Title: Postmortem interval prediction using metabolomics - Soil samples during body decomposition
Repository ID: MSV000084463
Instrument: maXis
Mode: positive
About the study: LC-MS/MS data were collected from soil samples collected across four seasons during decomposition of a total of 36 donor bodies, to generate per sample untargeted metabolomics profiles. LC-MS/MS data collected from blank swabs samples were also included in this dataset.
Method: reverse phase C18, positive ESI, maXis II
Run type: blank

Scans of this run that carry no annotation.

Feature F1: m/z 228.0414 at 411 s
- MAIN PEAKS (over 25%): 211.094 228.042
- OTHER PEAKS (up to 25%): 137.133 149.033 170.076 211.136

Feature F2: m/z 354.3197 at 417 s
- MAIN PEAKS (over 25%): 313.281 331.303 332.305 354.318
- OTHER PEAKS (up to 25%): 95.023 113.045 117.070 129.059 145.105 146.114 147.092 191.144 195.197 267.241 285.267 314.358 331.126 331.252 332.270 333.174 349.321 352.286

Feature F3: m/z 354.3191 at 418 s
- MAIN PEAKS (over 25%): 331.302 354.321
- OTHER PEAKS (up to 25%): 95.002 95.019 97.051 111.058 113.084 117.066 122.073 131.087 149.103 163.118 177.127 233.072 285.257 313.279 331.255 332.263 332.307 349.299 350.313 352.312

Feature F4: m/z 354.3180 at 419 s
- MAIN PEAKS (over 25%): 331.303 354.316
- OTHER PEAKS (up to 25%): 97.017 97.104 100.062 117.075 119.075 135.088 141.108 147.078 161.097 173.143 295.270 313.224 313.291 331.206 331.272 332.267 332.302 333.313 335.203 350.298

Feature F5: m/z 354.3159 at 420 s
- MAIN PEAKS (over 25%): 331.307 332.307 354.312
- OTHER PEAKS (up to 25%): 96.012 99.065 115.074 117.072 127.094 131.088 159.111 163.118 197.219 230.129 257.220 268.252 295.301 301.178 313.296 332.268 333.240 333.300 349.310

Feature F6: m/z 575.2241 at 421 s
- MAIN PEAKS (over 25%): 261.105 337.100 338.105 365.134 366.139
- OTHER PEAKS (up to 25%): 175.032 233.078 235.091 243.099 243.914 262.064 262.112 263.039 338.068 345.372 365.085 367.142 368.771 375.268 384.741 555.343 573.466

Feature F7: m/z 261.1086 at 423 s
- MAIN PEAKS (over 25%): 167.071 203.033 245.045 245.070 259.202

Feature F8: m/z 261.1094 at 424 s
- MAIN PEAKS (over 25%): 261.108
- OTHER PEAKS (up to 25%): 109.104

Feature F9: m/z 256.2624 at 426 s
- MAIN PEAKS (over 25%): 256.263
- OTHER PEAKS (up to 25%): 95.088 129.017 241.156

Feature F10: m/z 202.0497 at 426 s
- MAIN PEAKS (over 25%): 202.048
- OTHER PEAKS (up to 25%): 151.073 182.034

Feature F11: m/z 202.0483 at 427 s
- MAIN PEAKS (over 25%): 202.052
- OTHER PEAKS (up to 25%): 132.091

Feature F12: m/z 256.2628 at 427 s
- MAIN PEAKS (over 25%): 256.264
- OTHER PEAKS (up to 25%): 97.069 102.087 121.065 125.127 169.166 184.950 221.157

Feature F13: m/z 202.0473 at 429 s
- MAIN PEAKS (over 25%): 202.050
- OTHER PEAKS (up to 25%): 87.019

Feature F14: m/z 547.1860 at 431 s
- MAIN PEAKS (over 25%): 233.085 337.104 338.107
- OTHER PEAKS (up to 25%): 138.903 219.044 233.052 234.076 337.011 337.040 338.040 339.106 365.116 365.769 373.133 409.281 545.195 545.346

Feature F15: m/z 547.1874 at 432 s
- MAIN PEAKS (over 25%): 337.106
- OTHER PEAKS (up to 25%): 233.081 234.085 243.097 247.097 262.105 325.271 338.055 338.111 339.112 341.745 365.136 368.153 545.354

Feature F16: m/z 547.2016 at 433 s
- MAIN PEAKS (over 25%): 337.106
- OTHER PEAKS (up to 25%): 208.147 213.020 216.931 233.078 234.070 337.027 338.115 399.050 429.097

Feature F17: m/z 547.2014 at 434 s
- MAIN PEAKS (over 25%): 337.100
- OTHER PEAKS (up to 25%): 207.050 233.079 234.076 337.035 338.059 338.107 339.086 339.120 353.030 365.087 365.127 419.330 527.482

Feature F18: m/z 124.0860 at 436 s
- MAIN PEAKS (over 25%): 123.098 124.088

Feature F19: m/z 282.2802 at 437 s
- MAIN PEAKS (over 25%): 97.097 109.095 111.093 115.068 158.941 164.151 164.969 179.183 185.148 238.260 243.231 247.252 263.229 265.244
- OTHER PEAKS (up to 25%): 167.186 190.045

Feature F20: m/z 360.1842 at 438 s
- MAIN PEAKS (over 25%): 163.078
- OTHER PEAKS (up to 25%): 105.035 164.071 164.084 248.235 313.201 326.164 343.170 358.316 360.180

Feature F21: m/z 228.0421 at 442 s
- MAIN PEAKS (over 25%): 228.044
- OTHER PEAKS (up to 25%): 90.979 211.083 211.136

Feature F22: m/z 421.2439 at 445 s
- MAIN PEAKS (over 25%): 153.059 171.070 180.973 195.129 227.210 233.076 306.183 309.121 311.135 361.175 365.116 365.140 366.770 419.039 419.335
- OTHER PEAKS (up to 25%): 227.182 357.107 375.423

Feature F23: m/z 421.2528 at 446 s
- MAIN PEAKS (over 25%): 154.057 171.056 205.099 237.056 261.109 282.920 294.117 309.819 337.108 337.191 337.418 359.248 365.102 365.152 367.129 367.172 369.327 419.211
- OTHER PEAKS (up to 25%): 293.110

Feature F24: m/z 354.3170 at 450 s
- MAIN PEAKS (over 25%): 331.300 332.309 354.313
- OTHER PEAKS (up to 25%): 76.997 97.037 97.095 99.061 113.079 125.121 147.086 165.108 205.161 222.052 257.219 313.280 314.276 332.272 333.308 340.785 349.313 350.318 352.201

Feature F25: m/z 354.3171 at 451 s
- MAIN PEAKS (over 25%): 331.303 354.315
- OTHER PEAKS (up to 25%): 85.100 95.020 97.104 103.057 113.077 118.079 120.093 129.070 131.085 147.081 169.056 217.196 230.138 271.708 313.297 314.291 332.276 332.305 333.319 349.314

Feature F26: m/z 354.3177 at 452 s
- MAIN PEAKS (over 25%): 331.297 332.296 354.316
- OTHER PEAKS (up to 25%): 99.057 117.061 141.109 147.069 147.087 149.100 159.115 247.203 253.286 261.196 261.228 313.286 314.274 314.300 315.314 333.306 349.317 350.278 352.096

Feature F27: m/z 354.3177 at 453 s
- MAIN PEAKS (over 25%): 331.303 332.299 354.318
- OTHER PEAKS (up to 25%): 97.043 111.057 111.111 113.087 117.075 123.069 129.073 131.055 132.092 133.081 145.104 230.134 251.271 313.289 314.283 333.295 349.271 349.316 352.098

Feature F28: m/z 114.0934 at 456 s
- MAIN PEAKS (over 25%): 114.091
- OTHER PEAKS (up to 25%): 114.064 114.138

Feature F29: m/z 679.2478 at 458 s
- MAIN PEAKS (over 25%): 337.102 365.133 366.139
- OTHER PEAKS (up to 25%): 338.107 367.141

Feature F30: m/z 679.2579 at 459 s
- MAIN PEAKS (over 25%): 337.107 365.136
- OTHER PEAKS (up to 25%): 338.109 366.140 367.143

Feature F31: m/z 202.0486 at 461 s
- MAIN PEAKS (over 25%): 132.099 182.033

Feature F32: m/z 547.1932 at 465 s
- MAIN PEAKS (over 25%): 337.105 338.108
- OTHER PEAKS (up to 25%): 207.005 233.036 233.076 237.101 255.955 323.143 336.992 337.040 338.006 339.074 545.362

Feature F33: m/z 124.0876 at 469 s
- MAIN PEAKS (over 25%): 124.087
- OTHER PEAKS (up to 25%): 123.095 124.051 124.306

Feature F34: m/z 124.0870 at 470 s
- MAIN PEAKS (over 25%): 124.087
- OTHER PEAKS (up to 25%): 123.097 124.051

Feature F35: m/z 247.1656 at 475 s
- MAIN PEAKS (over 25%): 124.085 247.165
- OTHER PEAKS (up to 25%): 124.131 160.992

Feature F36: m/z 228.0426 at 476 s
- MAIN PEAKS (over 25%): 228.041
- OTHER PEAKS (up to 25%): 90.961 103.062 191.146 209.109 210.165

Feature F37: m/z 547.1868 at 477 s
- MAIN PEAKS (over 25%): 337.101
- OTHER PEAKS (up to 25%): 233.076 234.297 337.039 338.055 338.087 338.115 338.175 365.099 404.964

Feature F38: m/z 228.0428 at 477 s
- MAIN PEAKS (over 25%): 228.044
- OTHER PEAKS (up to 25%): 95.088 99.049 123.118 127.065 175.093 178.041 187.064 199.069

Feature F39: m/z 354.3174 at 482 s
- MAIN PEAKS (over 25%): 331.300 354.318
- OTHER PEAKS (up to 25%): 97.046 99.065 100.064 117.072 130.077 135.070 136.091 139.082 159.124 261.220 303.270 313.267 313.292 314.297 315.258 331.236 332.303 349.309 350.309 350.339

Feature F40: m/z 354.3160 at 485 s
- MAIN PEAKS (over 25%): 313.281 331.304 332.307 354.317
- OTHER PEAKS (up to 25%): 99.053 99.065 101.044 112.093 113.080 117.080 131.090 145.079 161.079 203.189 222.053 251.267 257.206 261.209 314.302 331.156 349.269 350.302

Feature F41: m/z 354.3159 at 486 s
- MAIN PEAKS (over 25%): 331.301 332.305 354.315
- OTHER PEAKS (up to 25%): 95.015 113.078 117.075 131.087 313.259 313.288 314.293 333.298 349.310

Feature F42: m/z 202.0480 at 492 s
- MAIN PEAKS (over 25%): 202.050
- OTHER PEAKS (up to 25%): 87.031 178.962

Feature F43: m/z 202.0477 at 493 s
- MAIN PEAKS (over 25%): 202.051
- OTHER PEAKS (up to 25%): 182.046

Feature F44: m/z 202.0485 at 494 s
- MAIN PEAKS (over 25%): 202.045
- OTHER PEAKS (up to 25%): 110.001 114.034 134.038

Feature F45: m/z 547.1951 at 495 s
- MAIN PEAKS (over 25%): 337.105
- OTHER PEAKS (up to 25%): 113.124 233.080 234.084 234.961 262.869 283.128 305.106 306.147 323.169 336.990 337.041 338.079 338.099 339.111 339.951 345.197 363.193 365.121 512.407 545.261 545.312

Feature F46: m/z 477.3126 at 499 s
- MAIN PEAKS (over 25%): 477.314
- OTHER PEAKS (up to 25%): 153.055 164.798 171.065 223.105 233.078 234.072 305.195 337.105 338.095 338.113 391.274 475.341

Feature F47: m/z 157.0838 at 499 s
- MAIN PEAKS (over 25%): 157.085
- OTHER PEAKS (up to 25%): 139.108

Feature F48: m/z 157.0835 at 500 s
- MAIN PEAKS (over 25%): 157.083
- OTHER PEAKS (up to 25%): 113.047 122.323

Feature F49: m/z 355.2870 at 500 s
- MAIN PEAKS (over 25%): 147.083 231.216 247.184 331.304 332.314 349.307 353.264 353.303
- OTHER PEAKS (up to 25%): 107.135 233.070 294.793 310.312 314.290 331.248 332.219

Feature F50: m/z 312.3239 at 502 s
- MAIN PEAKS (over 25%): 102.077 105.030 149.047 149.068 195.088 266.997 286.032

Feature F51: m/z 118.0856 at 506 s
- MAIN PEAKS (over 25%): 118.087

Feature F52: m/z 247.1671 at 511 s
- MAIN PEAKS (over 25%): 124.077 166.112
- OTHER PEAKS (up to 25%): 189.114 206.143 229.143 230.097

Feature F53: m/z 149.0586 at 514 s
- MAIN PEAKS (over 25%): 149.061
- OTHER PEAKS (up to 25%): 106.040

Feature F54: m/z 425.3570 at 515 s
- MAIN PEAKS (over 25%): 365.130 425.359
- OTHER PEAKS (up to 25%): 123.116 149.045 180.991 181.992 184.872 256.833 267.154 293.116 360.059 367.190 423.203 423.262 423.349

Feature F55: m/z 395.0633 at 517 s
- MAIN PEAKS (over 25%): 337.055 337.098
- OTHER PEAKS (up to 25%): 145.102 195.124 217.150 228.085 242.836 338.106 349.152 377.329 393.283

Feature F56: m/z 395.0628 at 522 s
- MAIN PEAKS (over 25%): 111.115 337.098
- OTHER PEAKS (up to 25%): 184.886 241.194 337.068 338.081 338.111 339.313 355.097 361.173 377.331 393.071 393.190

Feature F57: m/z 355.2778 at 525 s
- MAIN PEAKS (over 25%): 355.280
- OTHER PEAKS (up to 25%): 111.115 158.156 178.880 213.077 296.166 332.272

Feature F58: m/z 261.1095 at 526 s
- MAIN PEAKS (over 25%): 261.110
- OTHER PEAKS (up to 25%): 260.237 261.055 261.396

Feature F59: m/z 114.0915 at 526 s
- MAIN PEAKS (over 25%): 114.092
- OTHER PEAKS (up to 25%): 114.072

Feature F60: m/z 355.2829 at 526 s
- MAIN PEAKS (over 25%): 99.056 219.076 221.991 222.048 236.060 283.152 293.984 317.175 321.265 331.300 336.187 353.045
- OTHER PEAKS (up to 25%): 277.263 353.251

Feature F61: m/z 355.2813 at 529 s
- MAIN PEAKS (over 25%): 125.136 207.213 355.277
- OTHER PEAKS (up to 25%): 223.055 241.208 312.143 320.224 353.140

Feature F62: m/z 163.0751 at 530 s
- MAIN PEAKS (over 25%): 105.034 163.073

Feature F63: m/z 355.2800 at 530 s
- MAIN PEAKS (over 25%): 355.280
- OTHER PEAKS (up to 25%): 222.051 240.063 285.182 295.277 327.005 339.274
